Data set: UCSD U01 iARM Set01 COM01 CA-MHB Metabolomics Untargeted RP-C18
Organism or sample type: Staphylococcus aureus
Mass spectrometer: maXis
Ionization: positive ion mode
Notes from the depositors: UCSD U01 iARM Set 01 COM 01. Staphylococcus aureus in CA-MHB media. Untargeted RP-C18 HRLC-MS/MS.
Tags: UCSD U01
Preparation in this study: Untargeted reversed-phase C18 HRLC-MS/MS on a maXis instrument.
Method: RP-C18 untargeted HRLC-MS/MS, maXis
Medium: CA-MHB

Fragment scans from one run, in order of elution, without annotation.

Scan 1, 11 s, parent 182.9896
90.952/91 97.974/999 113.969/847 115.984/174 116.977/161 118.947/249 131.979/322 136.957/226 141.962/88 159.971/108

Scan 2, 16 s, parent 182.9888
55.944/94 56.951/123 72.944/115 97.974/999 113.968/764 115.985/164 118.947/534 131.979/470 136.957/219 141.962/96

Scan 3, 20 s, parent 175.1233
70.072/999 71.076/55 116.076/128 118.926/131 130.103/251 136.937/95 154.949/88 158.098/48 172.955/79 175.124/68

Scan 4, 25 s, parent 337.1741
90.983/191 114.098/999 156.117/231 164.934/701 173.144/936 198.120/175 203.059/347 216.126/189 219.086/265 250.917/247

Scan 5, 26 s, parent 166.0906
84.966/192 91.060/84 93.076/47 95.055/44 103.059/732 104.062/53 105.049/94 120.086/999 121.089/115 138.969/43

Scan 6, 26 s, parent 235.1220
70.071/68 83.067/74 84.086/108 110.077/999 121.044/62 154.078/80 162.108/135 207.127/94 217.113/95 235.123/616

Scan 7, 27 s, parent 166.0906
84.966/405 91.060/80 102.976/70 103.059/696 104.062/82 105.050/132 120.086/999 121.089/81 138.969/88 156.978/97

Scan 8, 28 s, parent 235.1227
84.086/125 110.076/999 118.925/166 136.936/415 145.989/115 154.947/412 172.956/257 190.967/143 201.952/127 235.122/450

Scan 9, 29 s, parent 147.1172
67.060/53 74.032/51 84.051/999 84.086/725 85.052/48 97.973/65 118.924/111 120.959/56 136.935/161 138.969/143

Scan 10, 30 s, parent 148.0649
84.050/999 84.086/925 86.999/194 98.981/75 105.008/157 118.925/201 123.016/84 130.055/88 136.936/171 138.969/104

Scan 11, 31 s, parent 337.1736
114.099/999 172.959/213 173.144/898 216.128/189 217.134/220 249.923/192 254.955/208 292.905/243 301.906/230 310.910/195

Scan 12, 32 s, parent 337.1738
70.072/220 84.087/149 112.090/165 114.098/999 130.056/171 142.953/181 173.143/647 216.125/201 236.945/214 254.955/264

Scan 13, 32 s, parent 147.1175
61.018/66 74.033/45 84.050/999 84.086/470 85.036/48 102.060/98 118.925/41 120.956/69

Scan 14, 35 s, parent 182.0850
91.060/999 95.054/533 110.078/236 118.926/154 119.054/616 123.049/370 136.081/836 138.969/506 156.979/559 174.990/694

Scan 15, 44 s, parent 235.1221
70.072/96 82.058/115 83.066/63 110.076/999 111.079/59 154.078/85 162.106/133 207.128/98 217.112/109 235.123/629

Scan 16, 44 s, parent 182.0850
91.060/999 95.055/456 105.050/86 107.054/184 118.070/100 119.054/562 123.049/451 136.080/722 156.979/79 174.988/112

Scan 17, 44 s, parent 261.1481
84.050/309 84.087/384 86.102/999 110.039/382 110.075/216 129.107/109 130.054/468 132.107/689 147.081/167 148.064/105

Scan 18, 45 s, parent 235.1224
82.058/98 83.065/59 93.050/67 110.076/999 111.081/66 154.078/58 162.107/124 166.066/49 207.129/91 235.123/520

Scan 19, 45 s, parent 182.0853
91.060/999 95.055/507 105.050/125 107.053/158 118.070/103 119.054/574 123.049/537 136.081/680 147.048/98 174.990/77

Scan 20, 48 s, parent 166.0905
77.045/48 91.060/91 93.076/65 95.054/66 103.059/764 104.062/45 105.050/121 120.086/999 121.089/88

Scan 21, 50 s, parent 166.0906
77.045/43 79.060/42 91.060/79 93.076/50 95.055/45 103.059/739 104.063/54 105.050/141 120.086/999 121.090/86

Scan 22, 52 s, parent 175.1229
70.072/999 72.087/71 116.076/108 118.926/158 130.070/93 130.101/268 136.935/278 154.946/173 172.956/102 175.126/97

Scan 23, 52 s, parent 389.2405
84.051/194 84.087/626 86.102/209 102.059/160 129.108/999 130.055/228 148.064/193 197.169/272 241.085/147 389.243/254

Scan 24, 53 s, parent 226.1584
70.071/193 84.087/244 125.075/692 129.107/99 154.078/476 154.945/87 172.955/86 181.138/173 209.132/999 210.135/133

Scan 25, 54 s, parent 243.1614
70.072/571 84.050/555 84.087/734 86.102/999 129.106/297 130.090/584 147.116/273 180.119/387 181.103/468 208.110/251

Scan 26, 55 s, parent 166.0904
79.061/44 91.060/70 93.076/54 95.055/49 103.059/785 104.063/62 105.050/103 120.086/999 121.089/88

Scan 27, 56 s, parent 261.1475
70.072/250 84.050/276 84.086/763 86.102/999 129.107/407 130.055/218 130.090/311 147.117/319 157.138/189 244.170/255

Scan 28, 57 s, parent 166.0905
79.061/44 91.060/71 93.075/59 95.054/46 103.059/711 104.063/61 105.050/111 120.086/999 121.089/86

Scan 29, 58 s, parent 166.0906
77.045/42 79.061/48 91.060/66 93.075/61 95.055/47 103.060/727 104.063/65 105.050/109 120.086/999 121.089/90

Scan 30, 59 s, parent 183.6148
83.066/197 86.102/87 91.059/70 93.050/190 95.056/52 110.076/999 111.078/62 119.054/73 123.049/50 136.081/82

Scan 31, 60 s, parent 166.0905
77.045/41 79.060/45 91.060/81 93.076/69 95.055/52 103.060/758 104.063/65 105.050/109 120.086/999 121.089/90

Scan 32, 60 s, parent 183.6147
83.067/135 86.103/57 91.060/260 93.050/198 95.055/91 107.055/75 110.076/999 119.054/203 123.047/114 136.081/162

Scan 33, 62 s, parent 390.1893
84.050/356 86.102/841 102.060/409 129.107/244 130.055/367 148.065/536 197.133/233 215.142/999 241.086/453 259.096/654

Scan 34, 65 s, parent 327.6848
84.051/107 84.087/518 86.102/160 102.061/84 110.076/999 111.079/89 120.085/160 129.107/210 195.116/95 227.117/213

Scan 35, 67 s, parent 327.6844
84.050/180 84.086/567 86.103/136 102.060/90 110.076/999 120.087/172 129.106/224 156.084/94 162.092/144 227.116/363

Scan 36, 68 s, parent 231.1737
69.076/132 70.072/312 72.088/60 84.087/63 86.102/999 87.104/67 110.077/100 116.077/57

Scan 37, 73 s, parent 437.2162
84.048/57 86.101/132 102.063/55 110.076/509 129.108/84 136.081/96 156.081/999 171.080/52 203.111/57 437.214/238

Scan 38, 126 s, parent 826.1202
188.074/250 203.055/67 205.101/200 622.029/999 623.034/137 644.007/111

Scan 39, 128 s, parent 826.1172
188.074/244 203.054/54 205.101/164 622.028/999 623.030/119 644.016/94

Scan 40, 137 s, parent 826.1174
188.075/273 205.100/170 622.030/999 623.033/148

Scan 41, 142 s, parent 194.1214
98.067/66 107.054/559 135.049/999 136.053/142 194.121/82

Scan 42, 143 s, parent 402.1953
70.071/388 84.086/999 102.060/335 129.107/512 130.055/498 148.065/954 235.096/304 240.138/344 258.148/345 373.174/602

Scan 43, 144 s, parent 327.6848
84.048/86 84.086/687 86.102/128 110.077/999 116.075/120 129.108/201 156.081/108 157.996/91 166.067/143 227.116/353

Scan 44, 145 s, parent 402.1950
70.072/578 84.050/322 84.087/999 102.059/299 129.107/632 130.054/429 148.064/805 240.137/276 356.148/264 373.172/517

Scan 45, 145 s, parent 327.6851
84.086/572 86.104/81 102.058/54 110.076/999 111.078/58 116.076/90 129.106/113 156.081/123 166.067/55 227.117/300

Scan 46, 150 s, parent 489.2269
84.087/233 129.106/327 140.076/261 147.118/220 185.096/219 203.107/999 217.085/301 245.080/476 262.143/291 373.175/375

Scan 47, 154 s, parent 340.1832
70.072/180 110.077/999 130.055/167 147.082/153 155.098/457 249.101/224 266.128/497 288.113/206 305.139/263 323.149/392

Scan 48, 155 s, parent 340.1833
70.072/280 110.077/999 130.054/181 147.080/153 155.097/503 249.103/194 266.129/470 288.113/265 305.139/262 323.149/318

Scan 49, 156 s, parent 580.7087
102.061/195 129.107/244 130.055/278 147.081/319 167.085/382 195.080/364 201.128/999 262.106/171 344.185/202 484.246/431

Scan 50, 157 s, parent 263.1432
70.072/999 84.051/204 84.088/323 86.103/335 107.053/392 110.077/419 120.086/923 129.108/251 136.081/694 154.079/453

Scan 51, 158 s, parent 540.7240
86.103/189 102.060/211 129.108/178 130.055/383 147.081/313 201.128/999 203.107/335 229.121/198 230.119/222 245.081/190

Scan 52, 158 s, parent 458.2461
70.072/408 84.087/250 86.102/508 129.107/491 131.123/149 203.107/999 215.144/200 239.153/175 240.139/278 373.176/165

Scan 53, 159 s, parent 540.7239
70.072/299 86.102/357 129.107/382 130.056/259 147.082/342 201.128/999 203.106/268 217.085/225 244.131/271 342.170/243

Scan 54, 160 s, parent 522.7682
86.103/564 129.108/471 131.123/326 148.066/427 185.098/426 235.097/445 240.139/365 242.154/346 332.150/999 472.245/313

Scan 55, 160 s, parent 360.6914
84.051/181 84.087/271 86.103/160 110.077/999 116.076/405 129.107/776 156.082/154 176.124/251 226.123/152 235.124/130

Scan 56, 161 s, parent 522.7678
70.072/410 86.102/762 129.107/559 131.123/389 148.065/517 185.097/431 235.097/590 240.138/496 242.154/379 332.150/999

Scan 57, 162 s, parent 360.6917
70.072/194 84.050/229 84.087/277 86.103/226 110.077/998 116.076/240 129.108/999 156.082/173 166.066/127 176.123/256

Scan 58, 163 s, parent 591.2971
110.077/545 185.098/364 217.122/303 223.159/802 235.097/356 251.154/436 332.149/999 361.201/256 424.721/337 591.299/553

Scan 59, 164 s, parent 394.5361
70.072/365 84.050/370 84.087/521 102.060/244 110.077/999 129.108/615 130.055/332 178.139/277 223.160/593 251.155/264

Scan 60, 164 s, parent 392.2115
70.072/378 84.051/274 84.087/983 86.103/329 110.077/999 129.107/954 130.055/319 178.139/356 223.160/621 251.154/296

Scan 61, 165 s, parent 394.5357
70.072/395 84.051/354 84.087/612 110.077/999 129.108/673 130.056/321 148.065/276 178.139/315 223.160/596 251.155/275

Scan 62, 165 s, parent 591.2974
110.077/582 129.107/353 157.103/282 185.097/318 217.123/561 223.160/849 235.096/380 251.155/471 332.149/999 591.298/426

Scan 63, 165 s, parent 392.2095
70.072/490 84.050/369 84.087/882 86.102/420 102.061/312 110.077/802 129.107/999 130.055/298 217.123/265 223.160/488

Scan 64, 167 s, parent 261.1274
70.072/185 98.066/224 107.055/903 119.055/144 120.086/407 136.081/999 146.065/138 154.079/452 155.086/347 188.076/129

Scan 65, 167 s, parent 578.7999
70.072/90 129.107/78 209.097/73 217.123/999 218.126/126 226.122/112 337.155/84 354.181/93 469.208/99 578.800/177

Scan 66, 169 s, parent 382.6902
70.072/559 110.077/999 127.091/420 155.092/562 183.154/244 215.144/703 244.169/404 259.139/277 266.129/598 363.181/303

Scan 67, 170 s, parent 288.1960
69.077/61 72.088/99 84.087/45 86.103/999 87.106/84 118.091/242 129.108/328 143.123/66 171.117/45 175.113/201

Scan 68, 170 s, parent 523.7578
70.072/202 84.087/151 129.108/539 133.066/230 201.128/382 217.123/999 229.123/277 244.134/181 245.117/691 314.176/150

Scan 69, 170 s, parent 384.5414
70.072/491 110.077/999 127.092/460 155.092/605 215.144/856 235.124/209 249.102/207 259.141/369 266.129/693 363.181/280

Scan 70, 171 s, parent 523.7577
70.072/190 84.087/115 86.102/132 129.108/347 133.066/175 201.128/136 217.123/999 244.097/117 244.133/151 245.116/200

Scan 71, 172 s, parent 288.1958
70.073/87 72.088/110 84.088/186 86.103/999 110.076/191 118.091/179 120.085/152 129.107/436 143.123/147 175.115/110

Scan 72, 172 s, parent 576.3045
110.076/220 155.097/148 217.124/792 235.124/316 266.128/348 314.175/999 315.168/167 363.182/359 428.219/195 573.317/150

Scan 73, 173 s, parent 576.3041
110.077/222 155.097/188 217.124/770 235.123/241 266.128/328 314.175/999 315.172/210 363.182/346 428.218/263 573.319/168

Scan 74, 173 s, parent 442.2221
84.051/339 86.102/296 102.061/413 110.077/536 129.107/365 140.076/294 203.107/530 217.087/484 245.082/344 295.098/999

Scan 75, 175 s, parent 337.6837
70.072/569 72.088/323 130.055/452 136.081/518 143.123/846 147.082/807 227.107/248 233.133/514 244.133/999 261.127/175

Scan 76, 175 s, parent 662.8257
110.077/185 203.107/999 229.123/369 231.102/371 245.081/243 253.135/251 300.160/296 346.128/304 475.171/224 662.827/552

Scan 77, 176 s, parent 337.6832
70.072/554 72.088/253 129.107/202 130.055/486 136.081/501 143.123/930 147.081/939 227.108/293 233.133/659 244.133/999

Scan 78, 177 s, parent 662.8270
116.077/194 129.107/219 203.108/999 229.123/220 231.102/409 244.134/245 245.083/314 253.135/299 346.128/266 662.826/701

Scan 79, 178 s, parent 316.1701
70.072/220 112.092/165 183.128/187 195.082/77 200.155/300 213.092/179 227.118/121 255.113/117 272.139/999 273.143/93

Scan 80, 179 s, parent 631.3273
147.081/151 155.087/198 186.128/141 243.138/154 244.134/999 245.135/149 284.128/409 415.223/834 416.224/222 631.328/859

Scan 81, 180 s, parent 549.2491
70.072/283 84.051/322 101.076/241 147.082/242 183.154/350 211.148/257 229.159/999 241.087/406 244.098/259 244.133/999

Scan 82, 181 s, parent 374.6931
70.072/222 120.086/181 129.108/251 147.118/436 167.087/978 185.097/400 217.138/345 226.159/164 233.101/173 244.170/999

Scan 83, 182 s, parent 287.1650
70.072/586 112.093/261 116.076/437 120.086/266 127.092/277 155.087/280 169.113/407 186.140/696 197.108/243 214.135/999

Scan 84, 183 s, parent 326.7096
70.072/575 72.087/294 86.102/407 130.056/369 147.081/713 169.139/676 185.169/469 213.164/370 227.107/255 244.134/999

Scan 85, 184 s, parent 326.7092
70.072/709 72.088/337 86.103/404 130.055/418 147.081/762 169.139/675 185.169/503 213.165/282 227.107/323 244.133/999

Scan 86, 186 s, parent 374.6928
70.072/272 120.086/183 129.108/209 130.092/206 147.118/462 167.087/926 185.097/451 217.138/354 233.100/184 244.170/999

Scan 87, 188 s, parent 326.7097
70.072/661 72.088/285 86.103/460 130.055/533 147.081/822 169.138/695 185.170/567 213.165/267 227.107/311 244.133/999

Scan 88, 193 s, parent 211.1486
70.073/628 72.052/254 86.104/135 98.065/620 114.097/324 138.134/473 154.079/753 155.159/160 183.154/578 211.149/999

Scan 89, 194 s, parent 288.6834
70.072/182 86.103/69 110.077/999 111.080/69 116.076/260 138.072/55 178.139/430 179.141/56 223.160/432 251.154/147

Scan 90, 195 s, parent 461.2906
70.072/410 110.077/496 157.103/260 169.138/348 197.133/279 223.161/442 229.159/841 251.153/232 263.143/999 360.196/730

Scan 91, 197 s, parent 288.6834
70.072/170 86.104/59 110.077/999 111.081/57 116.076/235 178.139/383 179.142/52 206.135/48 223.160/427 251.156/206

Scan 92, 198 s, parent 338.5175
70.072/219 84.087/164 110.077/999 120.086/145 129.108/234 130.091/168 147.118/252 217.139/87 244.170/351 266.167/105

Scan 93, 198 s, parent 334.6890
70.072/680 86.103/399 110.077/633 141.107/238 156.108/363 167.087/520 184.112/328 201.128/999 212.108/419 229.160/373

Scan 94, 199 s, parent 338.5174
70.072/206 84.087/188 110.077/999 120.086/168 129.107/227 130.092/145 147.118/269 217.138/104 244.170/377 266.165/106

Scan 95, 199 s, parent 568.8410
70.072/99 129.107/94 133.066/77 213.091/150 226.123/285 230.118/999 231.121/107 339.207/161 468.249/294 469.252/76

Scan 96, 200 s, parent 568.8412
70.072/118 129.107/104 133.066/81 213.092/157 226.123/350 230.118/999 231.121/108 339.207/188 468.249/312 469.252/84

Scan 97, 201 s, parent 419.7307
70.072/599 155.087/999 183.154/521 213.091/318 217.139/545 230.118/921 245.132/344 252.138/254 337.227/469 399.208/246

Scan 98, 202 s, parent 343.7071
70.072/667 112.092/311 127.092/213 155.087/251 169.113/506 186.140/353 197.108/277 214.134/999 217.138/163 229.160/286

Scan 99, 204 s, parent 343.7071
70.072/608 112.092/348 127.091/176 155.087/247 169.113/480 186.140/377 197.108/271 214.135/999 217.138/151 229.160/307

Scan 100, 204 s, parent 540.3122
70.072/146 86.102/180 155.123/179 183.118/139 200.144/736 215.143/999 216.147/147 308.201/161 409.248/145 537.306/145

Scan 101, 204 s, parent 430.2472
84.087/43 99.050/49 102.098/52 115.044/131 123.122/235 159.070/289 216.128/999 217.131/113 242.144/64 430.247/135

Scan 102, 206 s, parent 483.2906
70.072/266 84.088/136 86.102/223 110.077/156 129.107/187 183.154/337 211.147/290 215.143/999 308.201/224 409.248/124

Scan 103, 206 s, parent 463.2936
70.073/315 84.086/218 86.102/374 110.077/208 115.091/218 129.107/620 198.128/310 226.124/999 227.124/187 339.206/448

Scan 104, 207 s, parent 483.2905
70.072/574 84.087/200 86.103/254 110.076/205 120.087/207 129.107/311 183.154/277 211.148/400 215.144/999 308.201/216

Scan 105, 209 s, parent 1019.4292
86.102/421 173.133/366 186.128/999 201.128/371 214.124/525 233.154/404 284.128/447 397.211/421 496.279/309 709.392/440

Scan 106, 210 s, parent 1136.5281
284.128/270 397.212/439 496.281/245 610.323/216 709.393/195 825.439/426 826.439/222 923.417/999 924.419/427 1136.528/989

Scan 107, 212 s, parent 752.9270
215.144/835 217.138/178 226.123/200 227.108/244 340.165/319 344.186/999 453.249/230 588.306/274 638.352/203 653.366/205

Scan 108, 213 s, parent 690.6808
120.086/280 195.118/230 211.149/308 226.124/281 229.158/498 249.104/293 269.112/231 323.178/257 331.165/392 428.220/999

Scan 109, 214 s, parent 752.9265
215.143/999 226.123/218 229.160/156 340.165/393 344.186/357 453.248/329 537.305/124 588.306/132 638.353/189 653.366/295

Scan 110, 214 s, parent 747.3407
70.072/109 147.118/95 215.143/68 226.160/129 230.118/97 244.170/900 245.173/118 357.115/329 358.118/66 747.342/999

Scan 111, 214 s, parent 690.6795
120.086/244 183.155/208 211.149/270 223.160/216 229.159/999 251.155/460 331.164/277 380.177/192 428.218/496 439.294/243

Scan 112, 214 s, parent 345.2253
70.072/284 86.103/141 110.077/999 166.065/169 178.139/384 223.160/726 224.161/121 229.160/167 234.128/139 251.155/750

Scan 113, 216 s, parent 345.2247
70.072/222 110.077/999 116.077/117 166.066/128 178.138/299 223.160/715 224.164/99 229.159/159 234.128/105 251.154/538

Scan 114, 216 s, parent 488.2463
70.072/360 86.103/363 116.076/604 134.076/444 173.133/434 226.122/423 229.159/999 247.159/575 326.208/423 340.166/576

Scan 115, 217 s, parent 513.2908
70.072/137 120.086/232 171.154/335 217.138/217 245.119/999 246.122/146 342.185/367 427.275/165 455.269/327 472.294/159

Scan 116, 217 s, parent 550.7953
70.071/156 136.081/295 155.087/311 183.154/225 217.138/211 230.118/999 235.148/212 245.132/159 337.227/370 365.222/234

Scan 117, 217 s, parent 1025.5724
342.185/82 455.268/103 583.327/319 584.330/114 781.464/414 782.467/188 827.433/999 828.437/469 829.438/121 1025.570/721

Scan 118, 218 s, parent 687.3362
70.072/77 167.087/84 212.107/193 217.087/225 229.159/999 230.162/124 288.124/91 309.150/73 440.253/149 534.223/198
